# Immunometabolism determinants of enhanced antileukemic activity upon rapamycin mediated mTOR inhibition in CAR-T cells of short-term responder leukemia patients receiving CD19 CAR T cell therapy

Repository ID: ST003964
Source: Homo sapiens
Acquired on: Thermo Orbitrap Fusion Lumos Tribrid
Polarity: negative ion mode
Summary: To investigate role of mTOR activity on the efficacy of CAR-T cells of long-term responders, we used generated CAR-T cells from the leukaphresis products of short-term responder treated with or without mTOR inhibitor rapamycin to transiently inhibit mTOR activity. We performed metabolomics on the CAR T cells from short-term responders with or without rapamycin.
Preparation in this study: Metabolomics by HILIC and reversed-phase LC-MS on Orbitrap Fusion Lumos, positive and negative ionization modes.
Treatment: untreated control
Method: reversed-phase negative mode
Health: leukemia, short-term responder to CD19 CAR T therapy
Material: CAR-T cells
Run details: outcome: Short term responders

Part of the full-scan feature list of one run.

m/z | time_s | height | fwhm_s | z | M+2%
118.9269 | 160 | 1.1e5 | 8 | - | -
190.8885 | 160 | 7.7e4 | 389 | - | -
321.0495 | 161 | 1.6e5 | 9 | 1 | -
306.0768 | 164 | 7.5e4 | 7 | - | -
233.9309 | 167 | 2.3e5 | 174 | - | -
218.0670 | 167 | 1.0e5 | 6 | - | -
420.8415 | 167 | 1.3e5 | 168 | - | -
161.0456 | 169 | 1.8e5 | 8 | 1 | -
118.9269 | 169 | 9.9e4 | 4 | - | -
307.8562 | 175 | 1.3e5 | 171 | - | -
292.1403 | 176 | 9.9e4 | 29 | 1 | -
118.9269 | 176 | 9.6e4 | 57 | - | -
303.9137 | 176 | 1.0e5 | 170 | - | -
239.9030 | 180 | 2.8e5 | 173 | - | -
209.9268 | 180 | 8.8e4 | 173 | - | -
235.9441 | 185 | 8.7e4 | 7 | - | -
281.9499 | 185 | 7.5e4 | 7 | - | -
267.0734 | 188 | 6.6e5 | 7 | 1 | -
130.0874 | 189 | 8.8e4 | 29 | - | -
285.9085 | 193 | 1.7e5 | 173 | - | -
371.9009 | 193 | 1.0e5 | 170 | - | -
257.9136 | 199 | 1.1e5 | 172 | - | -
129.0194 | 228 | 7.6e4 | 13 | - | -
315.8640 | 232 | 1.0e5 | 173 | - | -
258.9157 | 269 | 9.8e4 | 172 | - | -
146.9387 | 275 | 4.3e5 | 176 | - | -
102.9488 | 275 | 9.3e4 | 175 | - | -
145.9309 | 285 | 5.0e5 | 43 | - | -
242.9435 | 294 | 1.1e5 | 165 | - | -
158.9787 | 296 | 2.3e5 | 178 | - | -
178.9779 | 296 | 1.4e5 | 159 | - | -
334.9114 | 296 | 7.5e4 | 149 | - | -
248.9188 | 300 | 1.4e5 | 152 | - | -
300.9767 | 312 | 1.3e5 | 18 | - | -
359.9800 | 312 | 7.7e4 | 18 | - | -
311.0053 | 315 | 6.7e5 | 16 | 1 | 14
290.9479 | 315 | 1.3e5 | 16 | - | -
368.9957 | 315 | 1.2e5 | 15 | - | -
507.0774 | 316 | 1.4e5 | 10 | 1 | -
352.0087 | 316 | 1.1e5 | 10 | 1 | -
619.1453 | 316 | 8.6e4 | 8 | - | -
308.9848 | 316 | 7.7e4 | 15 | - | -
281.0439 | 316 | 7.1e4 | 13 | - | -
476.0798 | 316 | 6.0e5 | 11 | 1 | -
439.0902 | 316 | 5.9e5 | 8 | 1 | 8
309.9978 | 316 | 4.3e5 | 15 | - | -
499.0692 | 316 | 1.9e5 | 11 | 1 | -
266.0076 | 316 | 1.9e5 | 11 | 1 | -
291.0187 | 316 | 1.8e5 | 13 | 1 | 59
664.1445 | 316 | 1.6e5 | 8 | 1 | -
355.1155 | 316 | 1.4e5 | 8 | 1 | -
247.9976 | 316 | 1.3e5 | 12 | - | -
420.0463 | 316 | 1.3e5 | 12 | - | -
498.0621 | 316 | 1.2e5 | 13 | - | -
544.0674 | 316 | 8.6e4 | 13 | 1 | -
595.1543 | 316 | 8.2e4 | 7 | - | -
393.0847 | 316 | 7.6e4 | 8 | - | -
292.9450 | 316 | 7.5e4 | 17 | - | -
435.0783 | 316 | 7.4e4 | 8 | 1 | -
384.0689 | 316 | 7.3e4 | 10 | - | -
386.0845 | 317 | 3.5e5 | 8 | 1 | -
123.9464 | 317 | 2.2e5 | 13 | - | -
567.2031 | 317 | 1.9e5 | 7 | 1 | -
148.0485 | 317 | 1.6e5 | 9 | - | -
715.2312 | 317 | 1.5e5 | 6 | - | -
164.0718 | 317 | 1.4e5 | 9 | - | -
103.9203 | 317 | 1.3e5 | 11 | - | -
415.1102 | 317 | 1.3e5 | 9 | 1 | -
141.9126 | 317 | 1.3e5 | 13 | - | -
399.1324 | 317 | 1.0e5 | 9 | 1 | -
318.0174 | 317 | 9.8e4 | 14 | - | -
363.0205 | 317 | 9.1e4 | 15 | - | -
714.2380 | 317 | 7.7e4 | 5 | - | -
254.0077 | 317 | 7.1e4 | 7 | - | -
687.2803 | 317 | 7.0e4 | 5 | 1 | -
295.0331 | 317 | 3.9e5 | 13 | 1 | -
421.0535 | 317 | 2.6e5 | 10 | 1 | 42
447.1267 | 317 | 2.2e5 | 9 | 1 | -
586.1282 | 317 | 1.6e5 | 8 | 1 | 32
317.0181 | 317 | 1.2e5 | 14 | - | -
618.1390 | 317 | 1.1e5 | 8 | - | -
421.1273 | 317 | 1.1e5 | 9 | - | -
369.0373 | 317 | 8.5e4 | 14 | - | -
506.1612 | 317 | 8.2e4 | 7 | 1 | -
549.1482 | 317 | 7.0e4 | 7 | - | -
353.1394 | 318 | 3.9e5 | 9 | 1 | -
301.0501 | 318 | 1.9e5 | 13 | 1 | -
223.0337 | 318 | 1.7e5 | 12 | 1 | -
559.1668 | 318 | 1.5e5 | 7 | 1 | -
356.0031 | 318 | 1.4e5 | 16 | - | -
181.0701 | 318 | 1.1e5 | 9 | - | -
279.0553 | 319 | 1.6e5 | 14 | 1 | -
321.0101 | 319 | 7.4e4 | 13 | - | -
387.0007 | 320 | 1.0e5 | 18 | 1 | -
378.9926 | 322 | 9.4e4 | 19 | - | -
265.8509 | 326 | 8.6e4 | 220 | - | -
219.8455 | 328 | 1.0e5 | 221 | - | -
157.8631 | 328 | 7.1e4 | 122 | - | -
215.8685 | 329 | 2.9e5 | 219 | - | -
217.8656 | 329 | 1.8e5 | 219 | - | -
221.8425 | 329 | 7.2e4 | 221 | - | -
352.8537 | 330 | 1.4e5 | 222 | - | -
229.8743 | 336 | 9.1e4 | 221 | - | -
205.8398 | 337 | 4.1e5 | 117 | - | -
207.8368 | 337 | 3.9e5 | 117 | - | -
225.8974 | 337 | 3.1e5 | 222 | - | -
197.8081 | 337 | 3.0e5 | 82 | - | -
195.8111 | 337 | 2.2e5 | 85 | - | -
158.9787 | 337 | 2.1e5 | 5 | - | -
199.8050 | 337 | 1.3e5 | 85 | - | -
209.8338 | 337 | 1.2e5 | 101 | - | -
227.8945 | 337 | 1.0e5 | 222 | - | -
125.8732 | 337 | 9.8e4 | 219 | - | -
197.9025 | 337 | 7.7e4 | 221 | - | -
209.9268 | 337 | 7.3e4 | 223 | - | -
145.9309 | 337 | 4.6e5 | 29 | - | -
303.9137 | 342 | 7.7e4 | 222 | - | -
285.9085 | 342 | 1.5e5 | 223 | - | -
257.9136 | 342 | 1.0e5 | 222 | - | -
307.8562 | 344 | 1.0e5 | 222 | - | -
117.9287 | 348 | 1.6e5 | 35 | - | -
142.9466 | 348 | 9.0e4 | 53 | - | -
239.9030 | 353 | 2.3e5 | 223 | - | -
315.8640 | 355 | 1.0e5 | 222 | - | -
145.9309 | 359 | 4.3e5 | 8 | - | -
192.9289 | 359 | 9.0e4 | 223 | - | -
158.9787 | 373 | 2.2e5 | 43 | - | -
158.9787 | 389 | 2.2e5 | 26 | - | -
371.9009 | 402 | 8.1e4 | 220 | - | -
158.9787 | 412 | 2.1e5 | 5 | - | -
158.9787 | 428 | 2.2e5 | 65 | - | -
426.0453 | 446 | 7.0e4 | 32 | - | -
165.0751 | 447 | 6.8e5 | 33 | - | -
237.0962 | 447 | 2.6e5 | 32 | - | -
395.1153 | 447 | 2.8e5 | 32 | 1 | 4
170.9416 | 482 | 3.2e5 | 224 | - | -
248.9188 | 482 | 1.9e5 | 221 | - | -
188.9077 | 482 | 1.5e5 | 221 | - | -
266.9238 | 482 | 7.4e4 | 221 | - | -
154.9467 | 487 | 9.1e4 | 222 | - | -
196.9412 | 498 | 2.6e5 | 224 | - | -
114.9516 | 498 | 1.6e5 | 224 | - | -
142.9466 | 498 | 1.1e5 | 172 | - | -
197.9403 | 498 | 2.5e5 | 224 | - | -
172.9373 | 498 | 1.8e5 | 224 | - | -
199.9363 | 499 | 1.6e5 | 223 | - | -
158.9787 | 504 | 2.2e5 | 27 | - | -
751.2333 | 511 | 1.1e5 | 6 | 2 | -
146.9387 | 512 | 4.6e5 | 157 | 1 | -
231.9318 | 512 | 1.8e5 | 408 | 1 | -
180.8998 | 512 | 1.3e5 | 222 | - | -
994.3131 | 513 | 1.9e5 | 5 | 2 | -
200.9332 | 513 | 1.9e5 | 223 | - | -
171.0276 | 513 | 9.4e4 | 49 | - | -
247.9625 | 514 | 8.5e4 | 50 | - | -
334.9114 | 516 | 1.1e5 | 219 | - | -
326.9034 | 519 | 8.9e4 | 218 | - | -
432.1086 | 522 | 7.7e4 | 5 | 1 | -
145.9309 | 524 | 3.8e5 | 9 | - | -
232.0286 | 527 | 6.6e5 | 5 | 1 | 5
327.1280 | 531 | 8.1e4 | 5 | - | -
286.0909 | 533 | 1.1e5 | 5 | - | -
706.1366 | 535 | 1.6e5 | 7 | 1 | -
230.9560 | 536 | 1.1e5 | 82 | - | -
172.8680 | 536 | 8.1e4 | 220 | - | -
248.9605 | 537 | 1.2e5 | 222 | - | -
170.8710 | 537 | 1.2e5 | 221 | - | -
180.9735 | 538 | 4.9e5 | 93 | - | -
158.9787 | 538 | 2.4e5 | 29 | 1 | -
242.9435 | 538 | 1.2e5 | 222 | - | -
146.9612 | 538 | 7.9e4 | 228 | - | -
152.9786 | 538 | 7.4e4 | 84 | - | -
190.9285 | 539 | 7.4e5 | 224 | - | -
126.8811 | 540 | 8.2e4 | 221 | - | -
256.9552 | 540 | 7.4e4 | 223 | - | -
206.9727 | 540 | 1.9e5 | 225 | - | -
394.8907 | 540 | 7.3e4 | 217 | - | -
258.9157 | 541 | 1.1e5 | 221 | - | -
151.0708 | 542 | 6.8e5 | 6 | - | -
145.9309 | 542 | 3.9e5 | 15 | - | -
160.8422 | 543 | 4.1e5 | 221 | - | -
162.8392 | 543 | 3.6e5 | 221 | - | -
164.8362 | 543 | 1.1e5 | 221 | - | -
152.1164 | 544 | 2.7e5 | 5 | - | -
255.8223 | 544 | 1.6e5 | 60 | - | -
173.0456 | 544 | 1.2e5 | 19 | - | -
309.0278 | 544 | 9.6e4 | 3 | - | -
318.9831 | 544 | 1.2e5 | 3 | - | -
363.9807 | 544 | 9.3e4 | 3 | - | -
303.0107 | 544 | 8.9e4 | 3 | - | -
231.0110 | 545 | 1.3e5 | 10 | - | -
285.9644 | 545 | 1.3e5 | 9 | - | -
219.0457 | 545 | 1.2e5 | 9 | - | -
311.9126 | 546 | 6.7e5 | 7 | - | -
371.1590 | 546 | 1.3e5 | 5 | - | -
248.9747 | 546 | 1.2e5 | 9 | - | -
257.0078 | 546 | 1.0e5 | 8 | - | -
258.0073 | 546 | 8.9e4 | 9 | - | -
209.0293 | 546 | 5.6e5 | 7 | - | -
105.0742 | 546 | 2.5e5 | 3 | - | -
271.0296 | 546 | 1.4e5 | 7 | - | -
575.0922 | 546 | 1.2e5 | 7 | - | -
203.0825 | 546 | 1.1e5 | 8 | - | -
748.1443 | 546 | 9.8e4 | 7 | - | -
129.0194 | 546 | 8.3e4 | 11 | - | -
129.0558 | 546 | 8.1e4 | 56 | - | -
552.1027 | 547 | 6.4e5 | 6 | 1 | -
133.0602 | 547 | 3.5e5 | 3 | - | -
346.1096 | 547 | 2.9e5 | 6 | - | -
233.9933 | 547 | 2.1e5 | 7 | 1 | -
561.1179 | 547 | 2.0e5 | 6 | - | -
189.0266 | 547 | 1.6e5 | 7 | - | -
529.1173 | 547 | 1.3e5 | 5 | - | -
352.0661 | 547 | 1.1e5 | 5 | - | -
215.0412 | 547 | 9.6e4 | 6 | - | -
153.0851 | 547 | 8.8e4 | 5 | - | -
150.8146 | 547 | 8.7e4 | 4 | - | -
149.0943 | 547 | 8.6e4 | 5 | - | -
175.0569 | 547 | 8.1e4 | 7 | - | -
296.9610 | 547 | 7.8e4 | 7 | - | -
582.1327 | 547 | 7.1e4 | 4 | - | -
217.0129 | 547 | 7.1e4 | 6 | - | -
555.1060 | 547 | 6.9e4 | 5 | - | -
379.0502 | 547 | 7.3e5 | 6 | 1 | 16
363.0786 | 547 | 5.4e5 | 6 | 1 | -
324.1276 | 547 | 4.8e5 | 5 | - | -
355.0572 | 547 | 3.8e5 | 5 | - | -
172.0494 | 547 | 3.8e5 | 7 | - | -
392.0373 | 547 | 3.0e5 | 6 | - | -
327.1070 | 547 | 2.9e5 | 5 | - | -
354.0652 | 547 | 2.7e5 | 5 | 1 | -
537.1378 | 547 | 1.9e5 | 7 | - | -
149.0649 | 547 | 1.8e5 | 5 | - | -
361.0643 | 547 | 1.5e5 | 5 | - | -
570.0662 | 547 | 1.5e5 | 5 | 1 | -
269.9700 | 547 | 1.4e5 | 7 | - | -
233.0042 | 547 | 1.3e5 | 7 | - | -
358.0657 | 547 | 1.1e5 | 5 | - | -
493.1741 | 547 | 1.1e5 | 5 | - | -
235.0034 | 547 | 9.8e4 | 6 | - | -
249.0477 | 547 | 8.0e4 | 6 | - | -
508.1384 | 547 | 7.8e4 | 5 | - | -
766.1089 | 547 | 7.5e4 | 5 | 1 | -
185.0066 | 547 | 7.4e4 | 6 | - | -
528.1249 | 547 | 7.4e4 | 5 | - | -
377.1427 | 547 | 7.3e4 | 5 | - | -
359.0688 | 548 | 3.7e5 | 5 | - | -
211.0264 | 548 | 2.0e5 | 7 | - | -
543.1548 | 548 | 1.9e5 | 7 | - | -
583.1003 | 548 | 1.4e5 | 7 | - | -
726.1622 | 548 | 1.4e5 | 6 | 1 | -
291.0231 | 548 | 1.3e5 | 6 | - | -
562.0580 | 548 | 1.2e5 | 5 | - | -
364.0722 | 548 | 1.2e5 | 5 | - | -
559.1207 | 548 | 1.2e5 | 7 | 1 | -
187.0474 | 548 | 1.2e5 | 6 | - | -
340.0925 | 548 | 1.1e5 | 5 | - | -
394.0342 | 548 | 9.8e4 | 6 | - | -
546.0874 | 548 | 9.3e4 | 5 | - | -
151.3255 | 548 | 9.2e4 | 3 | - | -
242.9639 | 548 | 8.6e4 | 8 | - | -
385.0643 | 548 | 8.5e4 | 6 | - | -
749.1499 | 548 | 8.2e4 | 5 | - | -
551.0990 | 548 | 8.0e4 | 6 | - | -
378.0470 | 548 | 7.9e4 | 6 | - | -
521.1603 | 548 | 7.5e4 | 6 | - | -
153.0866 | 548 | 7.1e4 | 3 | - | -
742.1298 | 548 | 7.1e4 | 5 | - | -
414.0193 | 549 | 1.4e5 | 7 | 1 | -
291.9989 | 549 | 1.1e5 | 7 | 1 | 68
166.0510 | 549 | 9.6e4 | 28 | - | -
593.0561 | 549 | 7.5e4 | 6 | - | -
279.9296 | 549 | 7.3e4 | 7 | - | -
385.0668 | 549 | 7.3e4 | 5 | - | -
250.9956 | 549 | 7.4e5 | 8 | - | -
313.9095 | 549 | 6.3e5 | 7 | - | -
275.9356 | 549 | 6.2e5 | 8 | - | -
277.9326 | 549 | 4.2e5 | 7 | - | -
240.9668 | 549 | 2.8e5 | 8 | - | -
315.9065 | 549 | 2.1e5 | 7 | - | -
132.8679 | 549 | 1.6e5 | 214 | - | -
368.0913 | 549 | 1.1e5 | 7 | - | -
236.0486 | 549 | 9.7e4 | 7 | - | -
235.0232 | 550 | 3.6e5 | 5 | - | -
424.0481 | 550 | 1.6e5 | 8 | - | -
267.9982 | 550 | 1.2e5 | 9 | - | -
252.9952 | 550 | 1.1e5 | 9 | - | -
335.9471 | 550 | 1.0e5 | 9 | - | -
267.0398 | 550 | 9.9e4 | 9 | - | -
308.9860 | 550 | 9.1e4 | 9 | - | -
207.0057 | 550 | 8.8e4 | 9 | - | -
565.1369 | 550 | 8.7e4 | 8 | - | -
455.0457 | 550 | 8.5e4 | 8 | - | -
241.0403 | 551 | 6.5e5 | 10 | - | -
345.9758 | 551 | 1.5e5 | 5 | - | -
131.0350 | 551 | 1.2e5 | 269 | - | -
318.9831 | 551 | 1.1e5 | 5 | - | -
363.9807 | 551 | 1.0e5 | 4 | - | -
326.9909 | 551 | 7.1e4 | 6 | - | -
303.0107 | 551 | 8.4e4 | 6 | - | -
309.0277 | 552 | 9.7e4 | 5 | - | -
162.8392 | 553 | 3.8e5 | 92 | - | -
142.9466 | 554 | 8.3e4 | 75 | - | -
197.9402 | 555 | 1.9e5 | 77 | - | -
114.9516 | 555 | 1.2e5 | 79 | - | -
196.9411 | 556 | 2.3e5 | 75 | - | -
181.0507 | 557 | 1.7e5 | 5 | 1 | -
170.9415 | 558 | 2.5e5 | 75 | - | -
199.9363 | 558 | 1.2e5 | 76 | - | -
188.9076 | 558 | 1.0e5 | 63 | - | -
164.9273 | 558 | 8.0e4 | 174 | - | -
172.8679 | 559 | 8.4e4 | 107 | - | -
154.9466 | 559 | 7.5e4 | 79 | - | -
342.0878 | 560 | 2.7e5 | 4 | 1 | -
248.9188 | 560 | 1.5e5 | 62 | - | -
134.0473 | 560 | 1.4e5 | 5 | - | -
334.9113 | 561 | 9.3e4 | 74 | - | -
160.8422 | 563 | 3.9e5 | 85 | - | -
164.8362 | 563 | 1.2e5 | 84 | - | -
309.1175 | 563 | 7.6e4 | 5 | 1 | -
200.9332 | 564 | 1.5e5 | 67 | - | -
172.9372 | 565 | 1.5e5 | 84 | - | -
206.1015 | 568 | 1.0e5 | 5 | - | -
178.9778 | 568 | 1.3e5 | 115 | - | -
227.1038 | 571 | 7.2e4 | 4 | - | -
170.8709 | 571 | 1.2e5 | 109 | - | -
145.0507 | 572 | 3.6e5 | 61 | 1 | -
187.0613 | 572 | 1.4e5 | 28 | - | -
230.9559 | 573 | 1.2e5 | 139 | - | -
126.8810 | 573 | 8.5e4 | 96 | - | -
440.1326 | 573 | 2.6e5 | 5 | 1 | -
180.8997 | 573 | 1.3e5 | 141 | - | -
189.0769 | 573 | 7.3e4 | 36 | - | -
190.0544 | 574 | 9.6e4 | 4 | - | -
309.1175 | 574 | 8.0e4 | 5 | - | -
146.9386 | 576 | 4.6e5 | 180 | - | -
206.9726 | 577 | 2.0e5 | 137 | - | -
376.9964 | 577 | 7.4e4 | 5 | - | -
180.9734 | 578 | 4.9e5 | 156 | - | -
387.0253 | 578 | 4.0e5 | 5 | 1 | -
404.0157 | 578 | 9.8e4 | 4 | - | -
190.9285 | 579 | 7.4e5 | 179 | - | -
258.9157 | 579 | 1.1e5 | 180 | - | -
228.1631 | 581 | 7.8e4 | 5 | - | -
256.9551 | 587 | 7.8e4 | 115 | - | -
231.0875 | 588 | 1.2e5 | 40 | - | -
123.9464 | 588 | 8.7e4 | 162 | - | -
136.9098 | 588 | 6.9e4 | 135 | - | -
171.0122 | 590 | 4.3e5 | 5 | 1 | -
129.0558 | 591 | 3.0e5 | 9 | 1 | -
134.8653 | 594 | 1.1e5 | 165 | - | -
294.1711 | 594 | 9.1e4 | 4 | - | -
213.0767 | 595 | 8.7e4 | 76 | - | -
326.9034 | 595 | 8.7e4 | 163 | - | -
394.8906 | 595 | 9.1e4 | 167 | - | -
243.0873 | 597 | 1.2e5 | 27 | - | -
102.9488 | 598 | 1.1e5 | 154 | - | -
201.0768 | 599 | 2.9e5 | 13 | - | -
134.0611 | 601 | 9.5e4 | 5 | - | -
165.0193 | 601 | 6.2e5 | 22 | 1 | -
203.0924 | 603 | 1.5e5 | 7 | - | -
159.0663 | 605 | 6.0e5 | 16 | - | -
181.0483 | 606 | 8.1e4 | 9 | - | -
197.8080 | 607 | 9.2e4 | 59 | - | -
205.8397 | 608 | 2.1e5 | 74 | - | -
255.8222 | 608 | 1.7e5 | 92 | - | -
257.8191 | 608 | 1.6e5 | 95 | - | -
195.8110 | 608 | 7.5e4 | 52 | - | -
121.0295 | 610 | 1.8e5 | 25 | - | -
285.9084 | 610 | 1.7e5 | 170 | - | -
243.0808 | 610 | 1.5e5 | 4 | - | -
257.9135 | 614 | 1.2e5 | 163 | - | -
308.1869 | 614 | 9.5e4 | 4 | - | -
125.8732 | 614 | 8.7e4 | 86 | - | -
239.9030 | 615 | 3.0e5 | 177 | - | -
225.0077 | 617 | 8.8e4 | 5 | - | -
274.1277 | 618 | 1.8e5 | 4 | 1 | -
203.0924 | 618 | 1.3e5 | 8 | - | -
307.8561 | 618 | 1.1e5 | 128 | - | -
207.8367 | 620 | 1.9e5 | 85 | - | -
209.8337 | 620 | 6.9e4 | 71 | - | -
192.0667 | 622 | 1.1e5 | 4 | - | -
303.9136 | 622 | 8.8e4 | 158 | - | -
207.9311 | 623 | 6.7e5 | 162 | - | -
241.0846 | 624 | 3.3e5 | 5 | 1 | -
371.9008 | 624 | 1.1e5 | 177 | - | -
417.0361 | 624 | 7.4e4 | 5 | - | -
225.8974 | 624 | 3.3e5 | 145 | - | -
215.8684 | 624 | 3.0e5 | 88 | - | -
217.8655 | 624 | 1.9e5 | 87 | - | -
267.8478 | 624 | 8.3e4 | 155 | - | -
135.9020 | 624 | 7.8e4 | 137 | - | -
219.8455 | 625 | 1.6e5 | 171 | - | -
265.8508 | 625 | 1.2e5 | 151 | - | -
165.0751 | 625 | 2.5e5 | 4 | - | -
162.9825 | 626 | 1.4e5 | 104 | - | -
208.0809 | 626 | 8.8e4 | 4 | - | -
186.1136 | 627 | 3.3e5 | 5 | 1 | -
195.0662 | 627 | 7.7e4 | 10 | - | -
215.0924 | 628 | 4.1e5 | 18 | 1 | -
